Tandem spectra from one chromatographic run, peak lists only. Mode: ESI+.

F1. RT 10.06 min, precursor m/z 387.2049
133.0854 → 193
147.1161 → 229
148.9381 → 180
231.1638 → 180
341.1879 → 704
342.2082 → 193
342.7782 → 156
371.2331 → 391
385.2580 → 999
385.3377 → 174

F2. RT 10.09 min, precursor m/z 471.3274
93.0711 → 58
162.0015 → 41
170.9940 → 48
226.9496 → 36
269.0164 → 63
306.8126 → 38
404.9864 → 36
468.3430 → 64
469.3761 → 36
471.3318 → 999

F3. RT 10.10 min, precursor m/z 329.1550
86.0578 → 96
87.0393 → 93
90.9734 → 106
158.9670 → 193
207.1206 → 80
261.1183 → 136
283.1554 → 123
312.0843 → 133
327.1796 → 159
329.1577 → 999

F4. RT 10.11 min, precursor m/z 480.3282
87.0454 → 102
124.9353 → 106
137.1000 → 98
142.9478 → 113
232.1288 → 128
311.1405 → 186
341.1454 → 182
443.4666 → 102
477.2458 → 186
480.3290 → 999

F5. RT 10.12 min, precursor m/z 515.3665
140.9753 → 717
183.0659 → 845
202.9541 → 947
228.2333 → 692
283.2593 → 820
470.3298 → 947
490.4246 → 871
512.3842 → 999
512.5067 → 743
513.3189 → 717

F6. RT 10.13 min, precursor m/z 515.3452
90.9766 → 444
277.2815 → 416
283.2666 → 999
284.9153 → 472
345.1920 → 527
346.3534 → 444
449.1817 → 416
512.4991 → 500
513.4152 → 458
513.5259 → 555

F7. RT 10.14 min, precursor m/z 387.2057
153.0515 → 87
177.1160 → 156
179.1422 → 98
218.9166 → 94
340.3445 → 94
341.1895 → 394
343.2024 → 105
368.3170 → 98
371.2279 → 123
385.2596 → 999

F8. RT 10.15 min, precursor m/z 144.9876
121.9661 → 999
131.9648 → 250

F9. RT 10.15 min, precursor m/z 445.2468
87.9770 → 233
200.1222 → 252
329.1818 → 242
338.8842 → 252
377.2265 → 233
391.2669 → 233
399.2282 → 369
443.2592 → 340
443.2946 → 999
443.3293 → 805

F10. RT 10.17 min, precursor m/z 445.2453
190.8845 → 48
243.0821 → 41
308.9944 → 50
328.0028 → 58
341.1928 → 124
378.9938 → 46
399.2361 → 213
443.2917 → 238
443.3340 → 92
445.2414 → 999

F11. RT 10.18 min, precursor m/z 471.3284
140.9046 → 90
283.1272 → 45
336.9704 → 58
341.0302 → 68
411.9427 → 53
430.9603 → 53
468.5260 → 118
468.9821 → 100
469.1962 → 50
471.3302 → 999

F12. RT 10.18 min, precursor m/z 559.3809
87.0461 → 107
141.1577 → 49
351.2489 → 49
458.3587 → 49
513.3786 → 52
515.3207 → 122
556.3594 → 56
556.9852 → 51
557.4084 → 82
559.3812 → 999

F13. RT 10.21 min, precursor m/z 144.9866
116.9758 → 37
121.9246 → 51
121.9669 → 999
131.9625 → 113

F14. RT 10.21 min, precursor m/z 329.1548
90.9769 → 267
160.9533 → 90
205.0555 → 66
218.0354 → 72
227.2201 → 63
239.1656 → 63
283.1525 → 147
326.9872 → 70
327.3595 → 70
329.1579 → 999

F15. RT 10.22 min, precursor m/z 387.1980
216.9194 → 41
220.8592 → 26
245.1326 → 29
314.9893 → 33
318.9967 → 38
328.1412 → 24
341.1968 → 82
385.2558 → 164
385.2772 → 134
387.2003 → 999

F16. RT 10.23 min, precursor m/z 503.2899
148.9565 → 312
297.0550 → 322
334.3207 → 516
341.1957 → 322
355.1333 → 322
367.2092 → 408
404.9915 → 301
457.2811 → 774
500.5364 → 344
501.3304 → 999

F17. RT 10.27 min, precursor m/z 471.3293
130.0531 → 34
136.0869 → 55
301.0027 → 48
321.1466 → 35
402.0060 → 50
467.3966 → 37
469.3179 → 44
469.3475 → 60
469.3970 → 69
471.3282 → 999

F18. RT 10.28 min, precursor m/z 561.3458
97.1061 → 98
122.0695 → 56
124.0908 → 69
226.9495 → 56
262.1371 → 54
458.2991 → 98
515.3157 → 157
516.3284 → 85
559.3824 → 999
559.5155 → 441

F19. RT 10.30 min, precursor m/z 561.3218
126.0655 → 49
469.3109 → 49
504.1564 → 34
511.3313 → 36
515.3199 → 116
516.3242 → 34
558.3164 → 43
559.3828 → 616
559.5164 → 235
561.3267 → 999

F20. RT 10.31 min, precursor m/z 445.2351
90.9743 → 361
106.9506 → 333
140.9736 → 416
185.8848 → 389
226.9561 → 402
232.9829 → 347
359.3114 → 389
399.2408 → 389
443.2932 → 999
443.3277 → 874

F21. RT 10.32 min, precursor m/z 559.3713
87.0458 → 157
88.0474 → 65
133.1037 → 67
216.9207 → 88
288.3488 → 67
469.3097 → 73
515.3132 → 133
516.3136 → 77
556.3572 → 73
559.3771 → 999

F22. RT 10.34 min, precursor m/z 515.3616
133.0650 → 52
275.1191 → 42
305.2930 → 50
375.1293 → 44
413.0145 → 62
465.3715 → 50
467.0985 → 47
512.5022 → 40
513.0229 → 74
515.3568 → 999

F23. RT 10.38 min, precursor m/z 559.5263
87.0486 → 56
141.1258 → 56
214.2435 → 88
359.0109 → 60
514.9988 → 53
516.3157 → 70
556.2861 → 49
557.3978 → 105
557.4649 → 70
559.5186 → 999

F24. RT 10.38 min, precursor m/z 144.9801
121.9668 → 999
131.9626 → 155
144.9819 → 253

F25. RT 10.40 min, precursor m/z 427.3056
90.9764 → 212
121.1010 → 57
262.0444 → 71
344.9707 → 50
357.1665 → 42
408.3444 → 40
425.1085 → 40
425.1861 → 40
425.2974 → 32
427.3035 → 999

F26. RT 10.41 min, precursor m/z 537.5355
83.0880 → 39
281.2951 → 136
282.2800 → 999
283.2829 → 354
299.3057 → 67
300.3104 → 34
480.3319 → 51
497.3917 → 37
535.5213 → 41
537.5396 → 500

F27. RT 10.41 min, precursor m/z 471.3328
200.9501 → 38
217.0828 → 45
274.2517 → 43
301.0075 → 45
353.1528 → 40
396.1626 → 45
432.9693 → 92
469.2261 → 81
469.3192 → 87
471.3315 → 999

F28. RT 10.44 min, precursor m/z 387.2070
283.1549 → 369
316.8550 → 102
319.9913 → 114
322.3306 → 165
330.3170 → 108
341.0367 → 108
341.1666 → 131
341.1982 → 301
385.1878 → 125
385.2578 → 999

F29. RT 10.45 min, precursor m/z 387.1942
125.1313 → 191
196.0073 → 235
216.9241 → 198
279.1179 → 198
283.1552 → 176
317.1617 → 198
322.9854 → 220
341.1957 → 955
385.2574 → 999
385.3022 → 507

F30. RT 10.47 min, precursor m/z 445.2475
155.1104 → 207
171.0835 → 424
193.1640 → 377
216.9167 → 207
360.9877 → 292
399.2348 → 273
399.2596 → 358
400.2430 → 302
443.3052 → 849
443.3321 → 999

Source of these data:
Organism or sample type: Homo sapiens
Instrument: maXis
Study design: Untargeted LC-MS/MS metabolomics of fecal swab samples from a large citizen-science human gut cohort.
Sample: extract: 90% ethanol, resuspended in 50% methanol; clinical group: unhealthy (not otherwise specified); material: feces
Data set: AmericanGut3K dataset
Repository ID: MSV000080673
